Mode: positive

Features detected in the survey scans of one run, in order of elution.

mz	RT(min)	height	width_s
698.644	16.14	2.9e1	4
744.706	16.14	1.7e1	5
588.535	16.15	4.9e1	19
676.645	16.15	4.8e1	15
646.611	16.15	4.5e1	4
525.491	16.15	2.5e1	5
613.529	16.15	2.5e1	6
582.580	16.16	5.8e1	8
581.565	16.16	5.0e1	5
633.614	16.16	3.0e1	5
140.994	16.16	2.7e1	8
484.384	16.16	2.6e1	2
436.362	16.16	2.3e1	5
687.644	16.16	1.3e1	5
684.628	16.17	2.4e1	3
587.507	16.17	2.4e1	5
186.983	16.17	1.7e1	6
554.550	16.18	5.8e1	5
624.616	16.18	5.0e1	6
617.554	16.18	4.6e1	16
649.620	16.18	4.5e1	11
605.565	16.18	4.3e1	8
600.508	16.18	3.2e1	3
113.014	16.18	1.9e1	8
480.444	16.18	1.8e1	4
564.535	16.19	7.0e1	18
538.515	16.19	5.6e1	5
664.642	16.19	5.4e1	5
537.508	16.19	3.1e1	10
629.572	16.19	2.8e1	9
601.421	16.19	2.7e1	5
714.647	16.19	2.2e1	5
708.638	16.19	1.9e1	3
406.328	16.19	7.0e1	5
630.576	16.19	5.2e1	12
660.623	16.19	5.0e1	12
548.500	16.19	4.3e1	6
579.549	16.19	3.8e1	5
555.567	16.19	3.8e1	4
720.706	16.19	2.6e1	4
531.447	16.19	2.1e1	4
573.490	16.19	2.0e1	6
592.568	16.20	7.2e1	21
568.559	16.20	6.2e1	7
184.983	16.20	4.0e1	4
534.491	16.20	3.5e1	7
600.403	16.20	2.5e1	7
687.657	16.20	2.0e1	4
186.978	16.20	1.7e1	4
674.634	16.21	4.1e1	7
143.957	16.21	4.0e1	5
508.475	16.21	3.2e1	6
546.471	16.21	2.5e1	3
594.582	16.22	7.1e1	9
562.518	16.22	4.9e1	17
577.526	16.22	3.9e1	5
522.498	16.22	3.2e1	8
268.226	16.23	5.6e1	5
692.675	16.23	3.9e1	6
661.628	16.23	3.7e1	8
702.688	16.23	2.7e1	5
653.669	16.23	2.3e1	5
280.256	16.23	1.7e1	3
568.571	16.24	6.6e1	10
610.608	16.24	5.9e1	14
634.603	16.24	5.6e1	3
250.177	16.24	4.6e1	5
182.185	16.24	4.5e1	8
228.198	16.24	4.2e1	5
621.595	16.24	3.9e1	8
556.558	16.24	3.4e1	7
718.700	16.24	2.5e1	4
623.616	16.24	5.0e1	3
658.610	16.24	4.6e1	17
602.552	16.24	4.5e1	4
526.515	16.24	3.1e1	3
496.481	16.24	2.4e1	5
585.484	16.24	1.9e1	3
355.266	16.24	1.6e1	6
644.591	16.25	5.5e1	11
664.647	16.25	4.7e1	6
629.552	16.25	2.7e1	6
546.489	16.25	2.6e1	3
339.340	16.25	2.4e1	9
529.423	16.25	2.2e1	5
608.594	16.26	7.3e1	7
406.324	16.26	5.6e1	9
588.523	16.26	4.6e1	6
581.561	16.26	4.2e1	8
702.513	16.26	1.4e1	3
560.496	16.27	4.1e1	11
586.517	16.27	3.3e1	5
357.261	16.27	2.9e1	3
525.518	16.27	2.4e1	5
604.563	16.28	6.7e1	15
622.600	16.28	6.1e1	3
634.613	16.28	5.7e1	5
590.554	16.28	5.4e1	9
659.600	16.28	4.2e1	6
102.126	16.28	2.1e1	13
732.702	16.28	1.9e1	3
618.580	16.29	7.0e1	19
665.649	16.29	3.6e1	4
243.881	16.29	2.4e1	7
528.543	16.29	2.2e1	6
660.623	16.30	4.9e1	12
603.538	16.30	4.1e1	10
589.526	16.30	3.3e1	8
551.522	16.30	3.2e1	5
615.549	16.30	3.1e1	8
635.132	16.30	2.7e1	3
149.022	16.30	1.8e1	6
284.293	16.30	1.6e1	4
124.086	16.30	1.3e1	2
607.580	16.30	4.5e1	11
637.634	16.30	4.1e1	5
563.516	16.30	3.5e1	7
512.507	16.30	3.5e1	7
702.672	16.30	2.6e1	4
564.541	16.31	6.4e1	9
538.521	16.31	5.5e1	10
676.657	16.31	4.4e1	8
534.483	16.31	3.8e1	6
112.084	16.31	2.5e1	4
583.579	16.31	2.5e1	9
341.262	16.31	1.7e1	3
648.623	16.32	6.3e1	22
590.546	16.32	6.0e1	19
524.502	16.32	4.8e1	12
637.617	16.32	3.7e1	4
698.633	16.32	3.2e1	4
597.493	16.32	2.1e1	5
145.953	16.32	1.6e1	6
620.592	16.33	6.7e1	9
552.534	16.33	6.5e1	21
700.628	16.33	3.4e1	7
518.465	16.33	2.2e1	4
724.608	16.33	1.3e1	4
622.613	16.34	6.8e1	13
634.600	16.34	6.2e1	6
595.586	16.34	4.2e1	15
629.545	16.34	3.7e1	4
548.508	16.34	3.7e1	6
407.319	16.34	2.0e1	6
136.020	16.34	1.7e1	4
796.546	16.34	1.6e1	4
927.228	16.34	1.5e1	4
554.544	16.35	6.2e1	8
337.326	16.35	4.7e1	4
536.498	16.35	4.7e1	10
652.649	16.35	3.7e1	5
143.961	16.35	3.6e1	9
574.515	16.35	3.4e1	6
611.597	16.35	3.0e1	4
217.104	16.35	2.2e1	11
408.358	16.35	1.6e1	4
514.529	16.35	1.5e1	6
424.369	16.35	1.4e1	4
576.535	16.35	6.0e1	7
602.549	16.35	4.1e1	4
718.672	16.35	2.3e1	5
655.579	16.35	1.7e1	4
182.960	16.35	1.6e1	6
519.446	16.35	1.6e1	7
568.564	16.36	5.8e1	5
577.520	16.36	4.2e1	11
657.582	16.36	3.3e1	3
401.281	16.36	3.2e1	8
680.677	16.36	3.0e1	2
505.425	16.36	2.1e1	5
113.015	16.36	1.3e1	10
380.332	16.37	2.1e1	6
523.493	16.37	1.9e1	3
477.403	16.37	1.4e1	7
636.624	16.38	6.2e1	12
146.981	16.38	5.0e1	4
406.331	16.38	4.9e1	2
674.644	16.38	4.1e1	5
665.654	16.38	3.1e1	4
628.548	16.38	3.1e1	6
744.696	16.38	2.1e1	4
689.668	16.38	1.8e1	5
582.579	16.39	6.6e1	6
630.574	16.39	5.8e1	5
633.588	16.39	4.8e1	23
565.535	16.39	4.2e1	8
357.260	16.39	3.6e1	3
525.511	16.39	3.2e1	7
521.477	16.39	2.5e1	4
445.313	16.39	2.2e1	3
339.338	16.39	2.1e1	3
710.650	16.39	2.0e1	3
609.593	16.40	4.2e1	3
537.500	16.40	3.4e1	4
558.481	16.40	2.9e1	5
625.534	16.40	2.4e1	4
663.436	16.40	2.2e1	3
592.571	16.41	7.2e1	5
578.555	16.41	6.7e1	18
632.588	16.41	6.0e1	8
